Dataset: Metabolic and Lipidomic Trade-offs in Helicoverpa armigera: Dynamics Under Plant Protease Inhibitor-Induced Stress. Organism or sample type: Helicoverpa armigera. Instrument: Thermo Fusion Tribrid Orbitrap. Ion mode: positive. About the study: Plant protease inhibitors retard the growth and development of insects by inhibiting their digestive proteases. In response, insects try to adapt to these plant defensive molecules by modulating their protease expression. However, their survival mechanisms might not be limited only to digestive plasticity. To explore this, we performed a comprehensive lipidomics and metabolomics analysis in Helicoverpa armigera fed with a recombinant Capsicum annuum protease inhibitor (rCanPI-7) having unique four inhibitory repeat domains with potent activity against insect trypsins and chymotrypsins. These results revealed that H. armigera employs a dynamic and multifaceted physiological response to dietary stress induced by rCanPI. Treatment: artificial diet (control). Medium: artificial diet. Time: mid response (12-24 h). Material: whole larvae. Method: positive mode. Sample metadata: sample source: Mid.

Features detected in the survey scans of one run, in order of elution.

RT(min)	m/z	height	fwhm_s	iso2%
13.54	712.683	8.9e4	7	-
13.54	599.504	5.9e4	22	-
13.54	445.790	5.8e4	24	-
13.57	721.578	3.6e5	13	-
13.57	430.914	1.9e5	41	-
13.57	652.625	1.4e5	11	-
13.57	743.634	1.1e5	7	-
13.57	853.690	1.1e5	18	-
13.57	635.598	1.1e5	9	-
13.57	916.638	1.0e5	7	-
13.57	911.809	1.0e5	28	-
13.57	829.680	9.2e4	19	-
13.57	830.658	9.0e4	32	-
13.57	423.275	8.7e4	49	-
13.57	811.722	8.1e4	17	-
13.57	279.159	7.1e4	42	-
13.57	1024.833	6.8e4	15	-
13.60	710.630	4.5e5	17	-
13.60	610.577	1.8e5	22	-
13.60	855.745	1.1e5	17	-
13.60	715.585	1.1e5	11	-
13.60	810.719	9.6e4	20	-
13.63	879.706	7.4e5	15	-
13.63	736.646	3.2e5	15	-
13.63	905.722	2.3e5	15	-
13.63	636.593	1.3e5	11	-
13.63	566.889	1.2e5	60	-
13.63	226.952	8.9e4	67	-
13.63	832.740	7.3e4	13	-
13.63	555.856	7.1e4	22	-
13.63	707.492	5.5e4	18	-
13.63	653.566	4.6e4	7	-
13.66	900.766	7.2e5	17	-
13.66	774.638	3.6e5	26	-
13.66	967.794	9.9e4	15	-
13.66	741.601	8.7e4	7	-
13.66	895.682	6.9e4	9	-
13.66	838.693	6.6e4	16	-
13.69	807.829	2.3e5	11	-
13.69	849.738	2.2e5	24	-
13.69	846.293	2.1e5	9	-
13.69	763.665	2.0e5	17	-
13.69	883.681	1.9e5	13	-
13.69	784.682	1.2e5	15	-
13.69	570.458	1.2e5	122	-
13.69	700.625	1.2e5	9	-
13.69	420.885	1.1e5	22	-
13.69	1010.816	1.1e5	16	-
13.69	511.830	1.1e5	22	-
13.69	793.633	9.6e4	7	-
13.69	844.671	8.0e4	11	-
13.69	833.707	7.6e4	15	-
13.69	352.898	6.6e4	65	-
13.69	311.222	6.3e4	15	-
13.69	767.618	6.1e4	7	-
13.69	424.364	5.7e4	15	-
13.69	672.526	5.6e4	19	-
13.69	261.131	4.2e4	22	-
13.72	814.693	6.6e5	11	-
13.72	838.631	3.5e5	20	-
13.72	907.261	3.3e5	9	37
13.72	906.261	3.2e5	9	-
13.72	937.827	2.7e5	26	-
13.72	842.693	2.1e5	17	-
13.72	810.698	2.1e5	13	-
13.72	963.843	1.3e5	15	-
13.72	526.432	1.3e5	38	-
13.72	365.106	1.3e5	66	-
13.72	438.379	1.2e5	77	-
13.72	698.630	1.2e5	15	-
13.72	489.816	1.0e5	31	-
13.72	429.089	1.0e5	31	-
13.72	694.671	8.4e4	11	-
13.72	468.390	8.2e4	22	-
13.72	945.755	7.6e4	24	-
13.72	512.416	7.3e4	45	-
13.72	269.211	6.7e4	82	-
13.72	280.235	5.1e4	15	-
13.72	900.804	4.2e4	13	-
13.75	884.736	6.9e5	13	-
13.75	871.740	4.5e5	13	-
13.75	467.302	1.7e5	49	-
13.75	708.651	1.2e5	13	-
13.75	962.840	1.2e5	29	-
13.75	809.652	1.1e5	20	-
13.75	824.735	8.9e4	18	-
13.75	704.693	8.1e4	7	-
13.78	909.696	8.3e5	15	-
13.78	940.800	4.6e5	16	-
13.78	791.637	4.5e5	22	-
13.78	898.758	3.4e5	15	-
13.78	1052.862	2.8e5	15	-
13.78	724.646	2.4e5	13	-
13.78	228.694	2.4e5	13	-
13.78	956.805	2.3e5	17	-
13.78	858.719	2.0e5	18	-
13.78	961.709	2.0e5	11	-
13.78	955.810	1.9e5	15	-
13.78	228.697	1.7e5	13	-
13.78	222.190	1.6e5	11	-
13.78	228.944	1.5e5	13	-
13.78	907.621	1.5e5	9	-
13.78	615.499	1.4e5	9	-
13.78	906.631	1.3e5	13	-
13.78	845.724	1.2e5	13	-
13.78	222.193	1.2e5	13	-
13.78	228.948	1.0e5	15	-
13.78	222.441	1.0e5	9	-
13.78	930.791	9.8e4	11	-
13.78	977.695	9.6e4	20	-
13.78	938.718	9.6e4	11	-
13.78	800.675	7.1e4	20	-
13.78	1055.714	6.8e4	9	-
13.78	970.808	6.4e4	9	-
13.78	496.421	6.4e4	51	-
13.78	322.295	4.4e4	15	-
13.78	644.495	4.2e4	20	-
13.82	750.662	3.7e5	15	-
13.82	1026.846	2.5e5	9	47
13.82	987.725	2.4e5	15	-
13.82	670.636	2.4e5	11	-
13.82	923.042	1.4e5	11	-
13.82	869.684	1.2e5	27	-
13.82	919.682	1.0e5	15	-
13.82	696.688	9.8e4	13	-
13.82	896.679	8.7e4	11	-
13.82	533.843	8.7e4	56	-
13.82	702.537	8.2e4	29	-
13.82	575.504	7.9e4	11	-
13.82	281.248	7.4e4	58	-
13.82	428.385	6.8e4	26	-
13.82	334.303	4.9e4	31	-
13.82	618.518	4.7e4	22	-
13.82	312.326	4.7e4	18	-
13.85	866.725	4.6e5	15	-
13.85	696.651	2.4e5	11	-
13.85	535.379	1.1e5	9	-
13.85	202.078	9.9e4	20	-
13.85	203.163	9.0e4	13	-
13.85	675.591	8.9e4	15	-
13.85	819.657	7.5e4	25	-
13.88	813.704	1.9e5	9	-
13.88	638.609	1.9e5	18	-
13.88	645.488	1.1e5	9	-
13.88	807.650	7.3e4	9	-
13.88	577.426	6.5e4	7	-
13.88	203.413	5.9e4	9	-
13.88	523.379	5.2e4	13	-
13.88	746.563	5.0e4	13	-
13.91	850.751	6.4e5	15	-
13.91	881.722	5.8e5	11	-
13.91	840.708	5.8e5	13	28
13.91	802.693	5.5e5	16	-
13.91	841.691	4.0e5	22	-
13.91	929.798	3.9e5	20	-
13.91	840.688	3.9e5	9	-
13.91	928.797	3.9e5	27	-
13.91	776.677	3.7e5	15	-
13.91	197.081	3.4e5	9	-
13.91	833.586	2.9e5	11	-
13.91	897.696	2.9e5	11	-
13.91	800.713	2.7e5	9	-
13.91	333.300	2.1e5	127	-
13.91	1132.681	1.8e5	11	-
13.91	489.315	1.5e5	79	-
13.91	482.405	1.5e5	61	-
13.91	826.672	1.4e5	13	-
13.91	305.269	1.3e5	127	-
13.91	855.706	1.3e5	11	-
13.91	852.441	9.9e4	15	-
13.91	831.697	8.8e4	20	-
13.91	634.541	8.6e4	33	-
13.91	603.442	8.5e4	7	-
13.91	512.416	8.4e4	22	-
13.91	714.555	8.3e4	7	-
13.91	871.681	7.6e4	9	-
13.91	556.860	7.6e4	50	-
13.91	702.864	7.5e4	9	-
13.91	327.253	5.7e4	11	-
13.94	907.738	4.8e5	11	-
13.94	722.667	3.9e5	11	-
13.94	769.632	2.5e5	9	-
13.94	717.602	1.9e5	9	-
13.94	843.706	1.7e5	5	-
13.94	743.617	1.3e5	7	-
13.94	864.645	1.2e5	22	-
13.94	946.773	1.1e5	9	-
13.94	833.664	8.5e4	9	-
13.94	740.714	8.3e4	9	-
13.94	624.848	6.4e4	18	-
13.97	738.661	8.7e5	13	-
13.97	828.709	5.9e5	13	-
13.97	880.740	2.6e5	16	-
13.97	786.698	1.3e5	16	-
14.00	937.727	6.3e5	18	-
14.00	777.605	3.2e5	9	-
14.00	795.649	2.6e5	11	-
14.00	812.714	2.3e5	16	-
14.00	980.279	2.1e5	13	64
14.00	920.311	1.2e5	13	-
